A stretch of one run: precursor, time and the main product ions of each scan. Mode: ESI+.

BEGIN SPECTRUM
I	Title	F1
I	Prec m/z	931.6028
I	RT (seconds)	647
158.9635  42, 226.9510  100, 362.9286  32, 388.8535  31, 520.2477  34, 533.2545  32, 548.2839  32, 592.2635  28,
593.2723  58, 594.2816  38, 728.3587  35, 729.3611  69, 796.7734  32, 867.4909  32
END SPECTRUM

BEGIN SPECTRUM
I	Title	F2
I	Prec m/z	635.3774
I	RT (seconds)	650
158.9632  50, 212.1436  15, 226.9487  81, 362.9259  42, 430.9120  50, 461.2334  17, 498.8965  18, 533.2483  17,
561.2871  100, 562.2852  45, 563.2969  31, 564.2997  17, 633.4034  26, 633.4833  29
END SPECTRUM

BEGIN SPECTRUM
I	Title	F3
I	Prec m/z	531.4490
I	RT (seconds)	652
95.0883  15, 226.9517  100, 279.1933  25, 280.1976  17, 283.2385  15, 303.9228  13, 321.1776  15, 336.9365  14,
389.7383  13, 408.9421  13, 444.2699  13, 517.3948  14, 528.5500  22, 529.3839  40
END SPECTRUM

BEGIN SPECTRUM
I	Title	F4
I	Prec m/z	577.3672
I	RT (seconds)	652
158.9649  44, 371.1636  41, 421.2371  45, 434.1932  38, 434.2383  76, 435.2527  90, 439.1607  53, 447.2144  53,
448.2247  45, 507.2702  43, 535.2678  100, 536.2688  57, 549.3253  72, 575.4148  64
END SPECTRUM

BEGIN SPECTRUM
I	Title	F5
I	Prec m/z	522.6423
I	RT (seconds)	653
226.9572  61, 242.2852  29, 252.8825  24, 253.2148  23, 283.2657  24, 320.8609  49, 385.1818  32, 453.1605  36,
455.3156  40, 477.3884  31, 495.8414  24, 519.5703  37, 520.3342  23, 520.5765  100
END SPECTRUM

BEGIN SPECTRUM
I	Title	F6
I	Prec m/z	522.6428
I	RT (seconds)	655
178.9489  29, 184.8890  53, 185.8821  26, 216.9206  45, 217.1932  27, 235.2050  26, 270.3155  61, 320.8681  33,
331.7235  33, 371.6526  30, 389.8488  31, 436.4956  26, 518.8312  27, 520.5822  100
END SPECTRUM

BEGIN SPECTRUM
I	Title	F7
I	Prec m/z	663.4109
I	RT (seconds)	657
226.9512  97, 320.8638  48, 362.9254  68, 430.9126  61, 456.8379  45, 524.8279  51, 550.7700  46, 589.3132  97,
590.3210  39, 591.3253  59, 607.2927  51, 617.3172  40, 618.7381  39, 661.4395  100
END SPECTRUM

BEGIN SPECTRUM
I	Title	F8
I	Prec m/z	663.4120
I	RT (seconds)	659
226.9492  50, 311.2979  46, 362.9282  47, 430.9108  41, 478.2284  42, 522.2806  36, 534.2532  60, 589.3140  46,
590.3199  58, 591.3384  50, 593.2761  48, 594.2884  58, 603.3321  100, 661.4459  99
END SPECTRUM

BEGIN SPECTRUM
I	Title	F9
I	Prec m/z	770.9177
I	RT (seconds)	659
110.0343  9, 158.9628  33, 226.9515  100, 362.9237  27, 373.1764  10, 430.9159  26, 494.5634  11, 498.8988  49,
566.8865  21, 634.8843  23, 634.9885  9, 636.8800  8, 702.8662  11, 746.4941  10
END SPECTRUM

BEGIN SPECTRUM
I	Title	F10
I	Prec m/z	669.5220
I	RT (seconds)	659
158.9669  23, 226.9524  100, 329.2343  14, 362.9273  13, 379.9139  13, 430.9094  44, 455.2834  13, 643.9246  15,
649.4804  14, 651.4443  13, 666.3635  22, 666.9745  15, 667.2845  15, 667.4058  14
END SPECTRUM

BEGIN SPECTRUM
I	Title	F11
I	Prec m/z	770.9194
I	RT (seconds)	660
113.9273  8, 135.1148  6, 158.9638  24, 216.9259  6, 226.9507  100, 227.9534  6, 252.8692  6, 362.9261  15,
430.9144  27, 437.1350  7, 498.8975  16, 566.8867  23, 634.8738  20, 702.3959  6
END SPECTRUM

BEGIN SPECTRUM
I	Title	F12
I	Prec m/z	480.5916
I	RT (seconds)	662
127.8734  61, 158.1529  65, 169.1320  69, 200.9547  52, 226.9533  77, 242.2828  100, 254.2885  73, 266.2809  68,
270.3167  52, 307.1919  57, 361.0114  52, 384.2384  56, 411.1213  52, 478.5674  59
END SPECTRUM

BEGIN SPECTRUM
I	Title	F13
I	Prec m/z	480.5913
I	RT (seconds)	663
191.1101  80, 228.2711  80, 244.2894  79, 257.3061  72, 357.3158  84, 371.9699  74, 381.2564  92, 388.8309  72,
436.2949  80, 439.7930  74, 443.0663  98, 457.2591  92, 477.5058  100, 478.4541  72
END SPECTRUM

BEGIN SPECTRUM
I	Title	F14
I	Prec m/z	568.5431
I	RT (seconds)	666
158.9612  57, 226.9511  100, 235.2042  15, 253.2201  35, 271.2236  15, 294.9447  25, 329.2336  15, 362.9272  46,
363.9267  16, 430.9117  25, 431.9126  14, 505.4216  13, 523.4401  17, 568.5414  13
END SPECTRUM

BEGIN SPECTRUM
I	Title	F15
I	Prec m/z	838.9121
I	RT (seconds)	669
158.9663  16, 158.9880  11, 226.9537  100, 227.9502  14, 294.9384  14, 362.9233  29, 404.9165  10, 430.9142  38,
461.3624  10, 566.8922  18, 634.8797  29, 701.4165  11, 702.8579  30, 770.8507  36
END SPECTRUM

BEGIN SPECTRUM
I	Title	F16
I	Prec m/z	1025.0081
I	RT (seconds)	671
200.9572  6, 226.9486  25, 233.0910  7, 362.9377  6, 388.8696  7, 412.8735  8, 430.9147  10, 494.5631  100,
495.5663  91, 496.5754  12, 607.3760  6, 626.2677  7, 737.1763  8, 953.4381  7
END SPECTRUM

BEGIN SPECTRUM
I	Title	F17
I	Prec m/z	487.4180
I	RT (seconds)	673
147.1581  26, 200.8700  30, 226.9511  100, 352.8002  28, 353.8002  23, 362.9251  37, 405.1638  23, 412.6678  29,
420.0407  24, 422.1663  23, 427.0841  23, 435.2274  25, 485.2917  55, 485.3478  64
END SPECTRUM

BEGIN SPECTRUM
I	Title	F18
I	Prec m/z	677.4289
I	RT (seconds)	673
158.9646  16, 226.9495  20, 460.2149  13, 487.2553  14, 533.2492  19, 535.2642  16, 603.3314  100, 604.3403  31,
605.3474  24, 608.2987  20, 674.6474  33, 675.4218  46, 675.6486  43, 677.4387  25
END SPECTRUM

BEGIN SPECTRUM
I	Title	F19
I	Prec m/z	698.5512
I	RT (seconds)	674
111.0488  12, 148.0429  11, 158.9653  18, 226.9507  100, 235.1280  13, 357.1503  12, 430.9137  41, 487.3819  19,
494.5735  13, 498.9016  30, 566.8885  32, 634.8762  22, 695.4781  11, 695.5673  14
END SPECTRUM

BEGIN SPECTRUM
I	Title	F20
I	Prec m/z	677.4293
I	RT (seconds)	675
200.9493  19, 226.9512  31, 460.3402  20, 461.2436  19, 462.2361  18, 534.2782  17, 535.2740  25, 603.3307  54,
604.3335  44, 605.3347  26, 674.6431  51, 675.4189  54, 675.6462  100, 677.4357  78
END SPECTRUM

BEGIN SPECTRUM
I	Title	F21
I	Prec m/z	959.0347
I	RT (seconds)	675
140.0600  9, 226.9487  26, 243.9410  8, 349.2636  8, 430.9104  9, 487.3737  11, 494.5658  100, 495.5703  44,
496.5676  11, 591.2665  27, 592.2700  9, 692.8270  8, 870.5526  9, 955.6204  13
END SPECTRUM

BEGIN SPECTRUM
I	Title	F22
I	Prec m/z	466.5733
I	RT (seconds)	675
125.8517  60, 158.9646  64, 161.1369  76, 184.8872  50, 196.1713  48, 225.2179  53, 226.9513  69, 257.1521  51,
328.8763  49, 345.3737  54, 404.9353  54, 440.2477  51, 463.7789  59, 464.5108  100
END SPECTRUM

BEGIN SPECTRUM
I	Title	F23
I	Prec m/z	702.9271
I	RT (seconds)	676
158.9620  34, 226.9489  100, 294.9323  12, 334.3765  11, 362.9244  18, 430.9138  75, 431.9101  9, 498.9017  12,
566.8916  16, 698.9739  9, 699.4993  13, 700.3742  10, 701.2137  11, 701.4045  17
END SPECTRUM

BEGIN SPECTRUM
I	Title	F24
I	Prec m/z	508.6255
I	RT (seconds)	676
226.9522  78, 233.0848  60, 240.2752  56, 270.3251  67, 286.3100  57, 314.2904  61, 371.1590  85, 381.3103  62,
437.2299  63, 439.1484  97, 504.6999  57, 505.4245  93, 506.4419  100, 506.5556  92
END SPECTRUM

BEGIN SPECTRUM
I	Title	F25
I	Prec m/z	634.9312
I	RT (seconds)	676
158.9632  40, 161.0131  9, 173.1507  9, 226.9512  74, 362.9257  100, 363.9222  17, 430.9143  48, 431.9245  14,
461.2567  10, 498.8970  15, 507.1346  9, 561.2941  19, 579.2904  9, 633.4166  13
END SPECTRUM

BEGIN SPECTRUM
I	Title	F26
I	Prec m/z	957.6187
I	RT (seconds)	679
158.9632  24, 226.9507  91, 335.1002  22, 430.9142  28, 494.5643  49, 591.2563  35, 592.2625  34, 603.2254  21,
647.2094  100, 648.2137  65, 649.2217  21, 679.2339  28, 680.2343  23, 870.5532  31
END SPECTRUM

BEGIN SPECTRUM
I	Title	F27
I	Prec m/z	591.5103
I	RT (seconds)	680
216.9551  36, 226.9540  69, 284.2972  29, 296.3354  29, 320.8578  43, 388.8607  36, 454.8455  47, 456.8333  55,
458.9753  29, 497.2838  47, 554.3708  32, 588.5455  35, 589.4225  100, 589.5605  49
END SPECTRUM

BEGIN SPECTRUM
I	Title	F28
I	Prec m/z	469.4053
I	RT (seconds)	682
129.9560  20, 184.8895  34, 200.9504  27, 214.2521  19, 217.1158  17, 336.9269  17, 401.2076  21, 466.3110  30,
466.3210  30, 466.4904  22, 466.5309  100, 466.8136  20, 467.5377  66, 467.7760  18
END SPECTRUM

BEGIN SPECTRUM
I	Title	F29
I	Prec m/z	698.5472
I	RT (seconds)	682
165.1291  12, 177.1055  12, 226.9511  100, 362.9237  15, 429.9086  12, 430.9161  50, 432.1931  13, 469.3677  13,
498.9052  14, 566.8893  53, 629.4666  14, 675.9329  14, 696.4756  18, 696.6392  12
END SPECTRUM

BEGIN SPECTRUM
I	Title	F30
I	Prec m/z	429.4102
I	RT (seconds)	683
100.0206  7, 149.0959  8, 158.9638  22, 163.1094  15, 165.0905  28, 175.1071  13, 205.1261  13, 211.1476  7,
219.1357  7, 226.9520  100, 247.1703  9, 426.2130  7, 427.3022  9, 427.3325  8
END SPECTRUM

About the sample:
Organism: Cyanobacteria
MS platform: maXis
Preparation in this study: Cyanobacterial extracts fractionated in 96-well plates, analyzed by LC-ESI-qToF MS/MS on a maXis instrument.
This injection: method: LC-ESI-qToF MS/MS, maXis
Project: Cyanobacteria
